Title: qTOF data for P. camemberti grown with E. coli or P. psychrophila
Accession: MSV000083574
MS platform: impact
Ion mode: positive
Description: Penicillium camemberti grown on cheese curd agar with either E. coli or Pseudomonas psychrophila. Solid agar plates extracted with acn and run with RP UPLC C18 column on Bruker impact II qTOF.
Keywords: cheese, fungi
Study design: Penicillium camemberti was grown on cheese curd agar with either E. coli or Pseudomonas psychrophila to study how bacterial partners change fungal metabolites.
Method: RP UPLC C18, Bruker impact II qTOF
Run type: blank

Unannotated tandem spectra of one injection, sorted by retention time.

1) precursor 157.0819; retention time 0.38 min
	57.071	2%
	69.082	2%
	83.085	2%
	85.064	2%
	97.006	3%
	106.991	40%
	113.963	9%
	115.939	3%
	116.975	30%
	117.932	5%
	117.967	3%
	117.977	2%
	124.970	2%
	125.002	6%
	128.949	2%
	131.971	2%
	135.944	2%
	139.967	2%
	141.054	2%
	142.995	3%
	146.962	5%
	157.082	100%

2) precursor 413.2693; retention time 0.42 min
	82.947	4%
	119.084	4%
	157.087	5%
	164.030	6%
	282.163	6%
	315.197	4%
	323.044	4%
	325.945	6%
	326.909	6%
	331.094	5%
	342.281	8%
	353.265	16%
	354.248	4%
	354.268	7%
	365.240	5%
	367.319	6%
	369.248	5%
	373.150	8%
	373.205	5%
	389.208	5%
	411.249	5%
	413.265	100%

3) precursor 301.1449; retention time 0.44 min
	61.039	29%
	95.084	27%
	208.049	24%
	225.000	22%
	239.122	24%
	239.945	42%
	249.146	24%
	253.987	27%
	255.168	29%
	256.032	27%
	257.241	32%
	257.265	28%
	263.955	26%
	265.101	29%
	271.154	29%
	273.079	47%
	281.239	22%
	282.275	25%
	282.954	29%
	283.173	30%
	299.161	33%
	299.217	100%

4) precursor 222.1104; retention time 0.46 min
	85.100	5%
	87.054	3%
	90.976	3%
	95.083	5%
	133.062	3%
	149.027	4%
	150.026	3%
	154.075	4%
	162.063	4%
	174.966	3%
	176.988	3%
	178.124	6%
	179.012	3%
	179.970	3%
	180.000	3%
	180.937	6%
	191.107	3%
	197.967	3%
	203.210	3%
	205.191	3%
	207.030	4%
	222.111	100%

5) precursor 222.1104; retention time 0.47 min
	60.957	20%
	65.038	45%
	70.957	20%
	71.953	17%
	72.943	21%
	77.037	100%
	79.028	15%
	81.069	20%
	89.037	41%
	90.045	24%
	90.902	15%
	91.052	37%
	94.040	15%
	102.013	21%
	107.049	72%
	118.043	37%
	145.064	17%
	147.113	19%
	148.951	21%
	157.955	23%
	165.051	16%
	169.933	18%

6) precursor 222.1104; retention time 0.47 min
	56.941	15%
	60.957	12%
	60.991	21%
	64.030	15%
	65.037	30%
	66.042	20%
	71.929	12%
	71.952	18%
	72.936	17%
	74.014	37%
	74.939	20%
	77.041	18%
	79.054	18%
	84.958	18%
	89.037	59%
	90.046	26%
	91.052	100%
	92.911	18%
	107.048	47%
	118.040	14%
	120.057	23%
	165.064	23%

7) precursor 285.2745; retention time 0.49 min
	71.085	8%
	99.117	8%
	103.078	9%
	135.117	13%
	153.125	12%
	157.082	10%
	158.124	9%
	159.141	10%
	171.136	10%
	193.997	9%
	223.205	9%
	224.995	13%
	226.000	10%
	227.008	8%
	243.248	8%
	247.296	10%
	265.252	11%
	265.872	8%
	266.254	9%
	271.241	9%
	275.171	12%
	285.278	100%

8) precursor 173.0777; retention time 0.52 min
	112.956	11%
	113.065	10%
	117.089	11%
	126.969	20%
	127.951	17%
	128.961	13%
	130.992	16%
	131.929	100%
	132.003	28%
	133.011	22%
	133.970	13%
	134.942	10%
	138.965	8%
	143.041	7%
	149.941	8%
	150.020	10%
	150.198	8%
	151.937	16%
	156.971	16%
	168.022	8%
	171.159	7%
	173.076	44%

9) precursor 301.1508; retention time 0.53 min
	124.119	39%
	138.135	40%
	167.053	51%
	169.031	40%
	191.059	37%
	215.105	40%
	215.125	44%
	221.896	46%
	224.031	34%
	225.003	40%
	239.223	53%
	242.263	46%
	258.253	100%
	258.847	43%
	266.872	45%
	274.910	79%
	279.871	45%
	280.863	63%
	284.090	41%
	299.059	36%
	299.199	51%
	299.295	51%

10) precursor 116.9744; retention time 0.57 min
	55.055	78%
	58.064	42%
	72.079	38%
	74.095	100%
	74.937	65%
	75.026	49%
	93.033	33%
	100.929	53%

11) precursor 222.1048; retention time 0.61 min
	95.085	65%
	113.964	60%
	115.968	48%
	119.048	88%
	121.066	94%
	141.957	92%
	148.993	56%
	149.131	44%
	153.962	62%
	159.007	54%
	161.979	50%
	175.070	48%
	178.124	79%
	178.945	100%
	180.964	50%
	182.961	62%
	182.988	75%
	183.966	35%
	192.065	62%
	197.987	50%
	206.984	42%
	207.030	56%

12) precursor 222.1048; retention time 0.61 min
	55.932	19%
	65.038	26%
	77.037	39%
	79.054	17%
	90.047	37%
	90.902	21%
	91.053	100%
	95.084	15%
	105.048	23%
	107.048	87%
	110.970	25%
	118.043	29%
	118.928	27%
	120.056	50%
	120.912	22%
	122.038	27%
	122.061	15%
	125.007	15%
	128.066	17%
	129.050	28%
	162.969	22%
	164.988	20%
